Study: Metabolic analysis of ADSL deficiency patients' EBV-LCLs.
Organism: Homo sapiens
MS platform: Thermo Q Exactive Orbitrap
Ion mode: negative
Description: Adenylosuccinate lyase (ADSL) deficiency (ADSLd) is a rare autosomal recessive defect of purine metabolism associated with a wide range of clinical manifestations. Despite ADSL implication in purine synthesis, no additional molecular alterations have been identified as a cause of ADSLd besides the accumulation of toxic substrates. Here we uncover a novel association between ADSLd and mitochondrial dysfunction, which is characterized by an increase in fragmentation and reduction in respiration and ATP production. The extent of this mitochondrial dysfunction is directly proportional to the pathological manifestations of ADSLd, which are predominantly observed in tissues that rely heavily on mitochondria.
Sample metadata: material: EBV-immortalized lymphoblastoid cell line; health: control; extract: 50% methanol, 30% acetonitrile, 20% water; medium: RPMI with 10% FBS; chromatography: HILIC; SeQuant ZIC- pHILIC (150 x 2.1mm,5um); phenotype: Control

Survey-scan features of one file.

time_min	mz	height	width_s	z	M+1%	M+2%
1.77	120.067	5.9e4	23	-	-	-
1.79	118.051	1.1e5	23	-	-	-
1.79	174.077	7.4e4	18	-	-	-
1.79	114.902	5.9e4	13	-	-	-
1.83	137.036	1.5e5	15	-	-	-
1.83	125.024	7.7e4	28	-	-	-
1.85	80.917	2.0e5	35	-	-	-
1.85	113.036	6.0e4	23	-	-	-
1.87	78.919	2.0e5	33	-	-	-
1.89	248.973	6.7e5	25	-	-	-
1.89	130.051	2.9e5	24	-	-	-
1.89	142.917	1.4e5	29	-	-	-
1.89	190.072	1.3e5	13	-	-	-
1.89	172.991	6.9e4	14	-	-	-
1.91	140.919	1.4e5	33	-	-	-
1.93	480.310	6.8e4	15	-	-	-
1.93	823.584	5.8e4	15	-	-	-
1.96	242.176	6.3e4	14	-	-	-
1.98	104.987	7.5e4	13	-	-	-
1.98	764.526	6.5e4	10	-	-	-
2.00	76.988	7.1e4	13	-	-	-
2.00	174.955	6.0e4	28	-	-	-
2.02	167.035	6.8e4	10	-	-	-
2.02	100.004	6.1e4	24	-	-	-
2.02	188.035	5.8e4	26	-	-	-
2.02	213.113	5.7e4	15	-	-	-
2.04	98.025	5.0e5	188	-	-	-
2.04	98.949	3.8e5	9	-	-	-
2.04	75.002	3.6e5	7	-	-	-
2.04	125.900	3.0e5	10	-	-	-
2.04	75.017	1.6e5	6	-	-	-
2.04	100.946	1.2e5	10	-	-	-
2.06	207.012	8.6e4	14	-	-	-
2.06	122.025	8.5e4	42	-	-	-
2.06	283.156	7.4e4	8	-	-	-
2.06	371.066	5.9e4	10	-	-	-
2.08	75.018	9.4e4	9	-	-	-
2.08	193.087	9.1e4	9	-	-	-
2.08	217.083	9.1e4	17	-	-	-
2.08	188.986	7.0e4	9	-	-	-
2.08	268.925	6.1e4	9	-	-	-
2.08	136.040	6.1e4	20	-	-	-
2.08	232.925	5.8e4	14	-	-	-
2.10	114.936	6.8e5	5	-	-	-
2.10	103.999	6.0e5	111	-	-	-
2.10	211.088	2.8e5	25	1	24	-
2.10	219.164	1.3e5	11	-	-	-
2.12	77.013	7.2e5	19	-	-	-
2.12	109.030	9.0e4	14	-	-	-
2.12	219.144	7.5e4	13	-	-	-
2.14	116.935	8.4e5	6	-	-	-
2.14	202.109	2.2e5	12	-	-	-
2.14	166.040	7.6e4	9	-	-	-
2.16	381.204	1.8e5	20	-	-	-
2.16	140.035	7.7e4	6	-	-	-
2.16	105.038	7.6e4	14	-	-	-
2.18	267.748	7.7e5	21	-	-	-
2.18	127.897	6.5e5	21	-	-	-
2.18	199.007	2.7e5	14	-	-	-
2.18	262.145	1.8e5	27	-	-	-
2.18	139.007	1.0e5	18	-	-	-
2.21	310.734	8.9e5	12	-	-	-
2.21	198.865	8.1e5	17	-	-	-
2.21	269.746	5.8e5	21	-	-	-
2.21	316.727	5.7e5	12	-	-	-
2.21	296.798	4.6e5	9	-	-	-
2.21	207.865	4.4e5	9	-	-	-
2.21	429.646	3.8e5	11	-	-	-
2.21	385.731	2.7e5	6	-	-	-
2.21	396.695	2.4e5	9	-	-	-
2.21	360.677	1.5e5	7	-	-	-
2.21	354.683	1.3e5	19	-	-	-
2.21	89.941	1.2e5	12	-	-	-
2.21	197.870	1.1e5	12	-	-	-
2.21	318.725	1.0e5	7	-	-	-
2.21	93.019	1.0e5	16	-	-	-
2.21	169.066	9.7e4	10	-	-	-
2.23	394.697	8.7e5	9	-	-	-
2.23	392.699	8.6e5	9	-	-	-
2.23	234.762	8.4e5	9	-	-	-
2.23	114.902	8.0e5	11	-	-	-
2.23	376.731	7.7e5	9	-	-	-
2.23	401.664	7.4e5	9	-	-	-
2.23	563.562	7.4e5	6	-	-	-
2.23	230.766	7.4e5	7	-	-	-
2.23	292.802	7.3e5	7	-	-	-
2.23	403.662	7.1e5	9	-	-	-
2.23	372.735	7.0e5	9	-	-	-
2.23	470.633	6.9e5	6	-	-	-
2.23	338.715	6.8e5	12	-	-	-
2.23	561.564	6.3e5	6	-	-	-
2.23	227.794	5.6e5	15	-	-	-
2.23	565.560	5.4e5	5	-	-	-
2.23	276.799	5.0e5	10	-	-	-
2.23	274.801	4.8e5	10	-	-	-
2.23	138.860	4.5e5	11	-	-	-
2.23	307.761	4.5e5	9	-	-	-
2.23	390.701	4.5e5	9	-	-	-
2.23	463.666	4.0e5	7	-	-	-
2.23	389.692	3.9e5	6	-	-	-
2.23	465.664	3.8e5	6	-	-	-
2.23	358.679	3.7e5	12	-	-	-
2.23	137.024	3.7e5	17	-	-	-
2.23	187.867	3.6e5	14	-	-	-
2.23	236.759	3.5e5	7	-	-	-
2.23	478.625	3.4e5	7	-	-	-
2.23	405.660	3.3e5	9	-	-	-
2.23	399.666	3.3e5	6	-	-	-
2.23	481.632	3.2e5	6	-	-	-
2.23	427.648	3.1e5	11	-	-	-
2.23	336.717	3.0e5	15	-	-	-
2.23	483.630	2.9e5	6	-	-	-
2.23	378.729	2.7e5	10	-	-	-
2.23	237.857	2.7e5	5	-	-	-
2.23	146.926	2.6e5	7	-	-	-
2.23	492.595	2.5e5	5	-	-	-
2.23	652.495	2.4e5	5	-	-	-
2.23	431.644	2.4e5	9	-	-	-
2.23	235.859	2.4e5	6	-	-	-
2.23	518.579	2.2e5	5	-	-	-
2.23	490.598	2.2e5	5	-	-	-
2.23	310.795	2.1e5	7	-	-	-
2.23	654.493	1.9e5	6	-	-	-
2.23	461.667	1.8e5	5	-	-	-
2.23	485.628	1.8e5	6	-	-	-
2.23	365.732	1.8e5	7	-	-	-
2.23	559.566	1.7e5	6	-	-	-
2.23	425.650	1.7e5	4	-	-	-
2.23	650.497	1.7e5	5	-	-	-
2.23	467.662	1.6e5	5	-	-	-
2.23	520.577	1.6e5	6	-	-	-
2.23	367.731	1.6e5	6	-	-	-
2.23	516.581	1.5e5	5	-	-	-
2.23	494.593	1.4e5	6	-	-	-
2.23	445.614	1.4e5	6	-	-	-
2.23	161.885	1.3e5	6	-	-	-
2.23	447.612	1.2e5	9	-	-	-
2.23	159.030	1.2e5	12	-	-	-
2.23	230.828	1.1e5	14	-	-	-
2.23	345.717	1.1e5	10	-	-	-
2.23	297.135	1.1e5	7	-	-	-
2.23	139.897	9.0e4	12	-	-	-
2.25	340.713	5.9e5	14	-	-	-
2.25	278.797	2.9e5	7	-	-	-
2.25	289.796	2.1e5	12	-	-	-
2.25	347.715	2.0e5	19	-	-	-
2.25	342.712	1.9e5	14	-	-	-
2.25	349.713	1.7e5	16	-	-	-
2.25	96.936	1.3e5	9	-	-	-
2.25	308.797	1.3e5	6	-	-	-
2.25	300.759	1.1e5	11	-	-	-
2.25	407.658	1.1e5	7	-	-	-
2.25	136.049	1.1e5	6	-	-	-
2.25	196.955	9.9e4	10	-	-	-
2.27	75.007	7.2e5	15	-	-	-
2.27	75.015	4.6e5	16	-	-	-
2.27	75.001	3.9e5	6	-	-	-
2.27	260.781	3.1e5	28	-	-	-
2.27	209.828	2.5e5	15	-	-	-
2.27	75.026	1.4e5	30	-	-	-
2.27	118.897	1.3e5	11	-	-	-
2.27	116.899	1.3e5	9	-	-	-
2.27	173.957	1.3e5	19	-	-	-
2.27	159.887	1.2e5	9	-	-	-
2.27	98.934	9.7e4	7	-	-	-
2.29	247.784	5.5e5	15	-	-	-
2.29	251.780	5.4e5	19	-	-	-
2.29	258.782	4.8e5	29	-	-	-
2.29	185.868	4.1e5	12	-	-	-
2.29	265.750	3.6e5	22	-	-	-
2.29	256.785	3.0e5	28	-	-	-
2.29	356.681	2.8e5	16	-	-	-
2.29	192.067	2.8e5	7	-	-	-
2.29	173.008	2.4e5	9	-	-	-
2.29	273.065	2.3e5	9	-	-	-
2.29	271.744	2.2e5	14	-	-	-
2.29	276.714	1.8e5	10	-	-	-
2.29	178.051	1.8e5	11	-	-	-
2.29	158.851	1.6e5	15	-	-	-
2.29	297.767	1.2e5	11	-	-	-
2.29	280.709	1.1e5	7	-	-	-
2.29	165.056	1.1e5	6	-	-	-
2.29	121.931	1.0e5	12	-	-	-
2.29	184.991	8.6e4	6	-	-	-
2.29	274.716	8.3e4	6	-	-	-
2.31	184.968	3.4e5	120	-	-	-
2.31	122.968	2.3e5	108	-	-	-
2.31	278.712	1.9e5	11	-	-	-
2.31	182.810	1.9e5	23	-	-	-
2.31	334.897	1.8e5	25	-	-	-
2.31	71.012	1.8e5	11	-	-	-
2.31	158.082	1.5e5	6	-	-	-
2.31	181.992	1.4e5	6	-	-	-
2.31	206.950	1.4e5	102	-	-	-
2.31	400.868	1.3e5	14	-	-	-
2.31	253.778	9.9e4	18	-	-	-
2.33	154.947	2.1e5	14	-	-	-
2.33	294.904	2.1e5	21	-	-	-
2.33	219.107	1.8e5	14	-	-	-
2.33	176.039	1.5e5	24	-	-	-
2.33	312.915	9.4e4	9	-	-	-
2.35	108.996	7.4e5	33	-	-	-
2.35	170.997	5.7e5	51	-	-	-
2.35	222.765	3.3e5	15	-	-	-
2.35	224.763	2.6e5	18	-	-	-
2.35	218.828	2.2e5	21	-	-	-
2.35	115.001	2.1e5	12	-	-	-
2.35	160.849	2.1e5	17	-	-	-
2.35	268.925	1.3e5	9	-	-	-
2.35	235.954	8.8e4	5	-	-	-
2.35	174.955	7.7e4	11	-	-	-
2.35	180.935	7.7e4	9	-	-	-
2.35	226.761	6.1e4	6	-	-	-
2.37	166.957	2.7e5	41	-	-	-
2.37	188.939	2.6e5	28	-	-	-
2.37	232.925	1.3e5	13	-	-	-
2.39	162.960	6.3e5	35	-	-	-
2.39	228.932	5.0e5	34	-	-	-
2.39	80.012	4.9e5	237	-	-	-
2.39	124.002	1.0e5	10	-	-	-
2.39	186.974	8.0e4	11	-	-	-
2.39	100.946	7.1e4	5	-	-	-
2.41	75.002	3.9e5	13	-	-	-
2.41	75.017	2.8e5	10	-	-	-
2.41	220.767	1.4e5	15	-	-	-
2.41	219.164	1.3e5	30	-	-	-
2.41	166.040	1.0e5	13	-	-	-
2.41	237.857	8.2e4	10	-	-	-
2.41	742.541	7.6e4	11	-	-	-
2.43	75.015	5.3e5	10	-	-	-
2.43	73.030	5.3e5	101	-	-	-
2.43	294.180	1.1e5	8	-	-	-
2.43	312.012	8.5e4	14	-	-	-
2.43	116.035	8.3e4	18	-	-	-
2.43	219.208	7.0e4	9	-	-	-
2.43	219.144	6.4e4	8	-	-	-
2.46	129.019	5.5e5	6	-	-	-
2.46	194.906	3.4e5	19	-	-	-
2.46	74.991	1.6e5	262	-	-	-
2.46	148.924	1.1e5	11	-	-	-
2.46	117.929	7.7e4	10	-	-	-
2.46	244.906	6.3e4	16	-	-	-
2.48	444.200	9.8e4	14	-	-	-
2.48	328.156	7.5e4	9	-	-	-
2.48	120.067	7.3e4	13	-	-	-
2.48	137.061	6.3e4	16	-	-	-
2.48	834.589	6.1e4	10	-	-	-
2.48	295.228	6.0e4	8	-	-	-
2.50	116.929	7.6e5	14	-	-	-
2.50	100.041	3.8e5	271	-	-	-
2.50	76.970	3.0e5	107	-	-	-
2.50	279.233	1.9e5	45	-	-	-
2.50	792.542	1.7e5	16	1	40	-
2.50	386.183	1.3e5	13	-	-	-
2.50	135.971	1.1e5	11	-	-	-
2.50	349.166	7.0e4	9	-	-	-
2.50	210.114	6.9e4	10	-	-	-
2.52	95.980	3.7e5	97	-	-	-
2.52	199.007	2.3e5	14	-	-	-
2.52	307.167	2.1e5	15	-	-	-
2.52	381.204	1.5e5	18	-	-	-
2.52	847.591	1.2e5	8	-	-	-
2.52	383.733	1.2e5	5	-	-	-
2.52	190.016	9.7e4	62	-	-	-
2.52	305.176	9.2e4	6	-	-	-
2.52	96.985	8.3e4	13	-	-	-
2.52	333.092	6.8e4	8	-	-	-
2.52	151.076	6.1e4	10	-	-	-
2.52	266.741	5.8e4	6	-	-	-
2.54	129.019	9.0e5	6	-	-	-
2.54	141.067	5.2e5	13	-	-	-
2.54	238.109	4.9e5	16	-	-	-
2.54	763.563	4.4e5	11	1	44	-
2.54	248.080	4.1e5	5	-	-	-
2.54	94.038	3.2e5	394	-	-	-
2.54	146.926	3.1e5	14	-	-	-
2.54	164.083	2.8e5	13	-	-	-
2.54	152.072	2.2e5	10	-	-	-
2.54	110.025	2.0e5	10	-	-	-
2.54	183.078	1.4e5	21	-	-	-
2.54	144.111	1.4e5	275	-	-	-
2.54	223.860	1.3e5	10	-	-	-
2.54	193.051	1.2e5	9	-	-	-
2.54	330.172	1.1e5	11	-	-	-
2.54	225.077	1.0e5	14	-	-	-
2.54	109.041	1.0e5	10	-	-	-
2.54	152.986	9.8e4	8	-	-	-
2.54	108.022	9.7e4	24	-	-	-
2.54	492.347	9.5e4	5	-	-	-
2.54	766.537	8.8e4	9	-	-	-
2.54	235.121	7.4e4	8	-	-	-
2.56	480.310	7.8e5	5	1	22	-
2.56	202.109	6.4e5	5	-	-	-
2.56	157.051	6.4e5	6	-	-	-
2.56	171.066	6.1e5	8	-	-	-
2.56	556.326	6.0e5	5	-	-	-
2.56	136.049	4.6e5	4	-	-	-
2.56	241.073	4.4e5	5	-	-	-
2.56	213.077	4.3e5	8	-	-	-
2.56	436.284	4.0e5	5	-	-	-
2.56	464.315	3.9e5	5	-	-	-
2.56	159.030	3.1e5	5	-	-	-
2.56	260.129	3.0e5	8	-	-	-
2.56	165.056	2.9e5	5	-	-	-
2.56	227.093	2.7e5	8	-	-	-
2.56	582.342	2.5e5	4	-	-	-
2.56	159.103	2.3e5	8	-	-	-
2.56	199.098	2.1e5	8	-	-	-
2.56	223.109	2.0e5	6	-	-	-
2.56	149.061	1.9e5	9	-	-	-
2.56	478.295	1.9e5	5	-	-	-
2.56	297.135	1.7e5	8	-	-	-
2.56	257.103	1.7e5	5	-	-	-
2.56	211.061	1.4e5	6	-	-	-
2.56	271.119	1.4e5	8	-	-	-
2.56	197.082	1.4e5	13	-	-	-
2.56	201.113	1.4e5	10	-	-	-
2.56	269.103	1.3e5	9	-	-	-
2.56	299.150	1.3e5	9	-	-	-
2.56	283.119	1.3e5	8	-	-	-
2.56	211.098	1.3e5	9	-	-	-
2.56	253.108	1.2e5	10	-	-	-
2.56	241.108	1.2e5	8	-	-	-
2.56	167.071	1.2e5	10	-	-	-
2.56	219.185	1.2e5	26	-	-	-
2.56	267.124	1.1e5	8	-	-	-
2.56	285.135	1.1e5	9	-	-	-
2.56	281.140	1.1e5	13	-	-	-
2.56	214.071	1.1e5	14	-	-	-
2.56	238.122	1.0e5	6	-	-	-
2.56	183.103	1.0e5	13	-	-	-
2.56	227.129	9.7e4	13	-	-	-
2.56	311.114	8.9e4	6	-	-	-
2.56	123.045	8.9e4	10	-	-	-
2.56	193.087	8.2e4	10	-	-	-
2.56	269.249	8.2e4	16	-	-	-
2.56	295.119	7.8e4	10	-	-	-
2.56	139.076	7.7e4	15	-	-	-
2.56	128.072	7.5e4	32	-	-	-
2.56	365.161	7.1e4	8	-	-	-
2.56	252.136	6.9e4	8	-	-	-
2.56	225.113	6.8e4	16	-	-	-
2.56	97.041	6.3e4	56	-	-	-
2.56	188.035	6.2e4	13	-	-	-
2.58	159.056	7.0e5	4	-	-	-
2.58	117.056	6.8e5	5	-	-	-
2.58	151.007	6.5e5	6	-	-	-
2.58	143.071	6.4e5	15	-	-	-
2.58	156.067	5.2e5	6	-	-	-
2.58	145.051	4.6e5	6	-	-	-
2.58	231.088	4.5e5	5	-	-	-
2.58	158.082	4.5e5	5	-	-	-
2.58	201.077	4.3e5	8	-	-	-
2.58	187.061	4.3e5	6	-	-	-
2.58	199.061	4.1e5	6	-	-	-
2.58	143.035	4.0e5	6	-	-	-
2.58	599.321	4.0e5	5	-	-	-
2.58	123.057	4.0e5	6	-	-	-
2.58	251.114	3.9e5	4	-	-	-
2.58	170.082	3.9e5	5	-	-	-
2.58	127.040	3.9e5	8	-	-	-
2.58	159.066	3.8e5	6	-	-	-
2.58	188.093	3.7e5	5	-	-	-
2.58	215.093	3.4e5	5	-	-	-
2.58	245.103	3.2e5	6	-	-	-
2.58	155.071	2.9e5	8	-	-	-
2.58	131.071	2.7e5	8	-	-	-
2.58	233.103	2.6e5	6	-	-	-
2.58	185.046	2.5e5	5	-	-	-
2.58	243.088	2.4e5	5	-	-	-
2.58	99.045	2.4e5	18	-	-	-
2.58	144.067	2.2e5	6	-	-	-
2.58	99.009	2.2e5	8	-	-	-
2.58	155.035	2.2e5	8	-	-	-
2.58	131.035	2.2e5	9	-	-	-
2.58	203.093	2.2e5	8	-	-	-
2.58	454.112	2.1e5	5	-	-	-
2.58	217.072	2.0e5	4	-	-	-
2.58	243.160	2.0e5	4	-	-	-
2.58	147.066	2.0e5	5	-	-	-
2.58	226.109	1.9e5	5	-	-	-
2.58	203.056	1.9e5	5	-	-	-
2.58	173.082	1.9e5	5	-	-	-
2.58	247.119	1.8e5	5	-	-	-
2.58	189.077	1.8e5	6	-	-	-
2.58	187.098	1.8e5	8	-	-	-
2.58	217.108	1.8e5	6	-	-	-
2.58	133.087	1.7e5	6	-	-	-
2.58	112.041	1.7e5	33	-	-	-
2.58	111.045	1.7e5	8	-	-	-
2.58	161.082	1.7e5	4	-	-	-
2.58	113.061	1.7e5	19	-	-	-
2.58	224.093	1.7e5	6	-	-	-
2.58	125.061	1.6e5	6	-	-	-
2.58	183.066	1.6e5	8	-	-	-
2.58	169.051	1.6e5	6	-	-	-
2.58	337.907	1.6e5	43	-	-	-
2.58	174.077	1.5e5	5	-	-	-
2.58	145.087	1.5e5	6	-	-	-
2.58	229.072	1.5e5	9	-	-	-
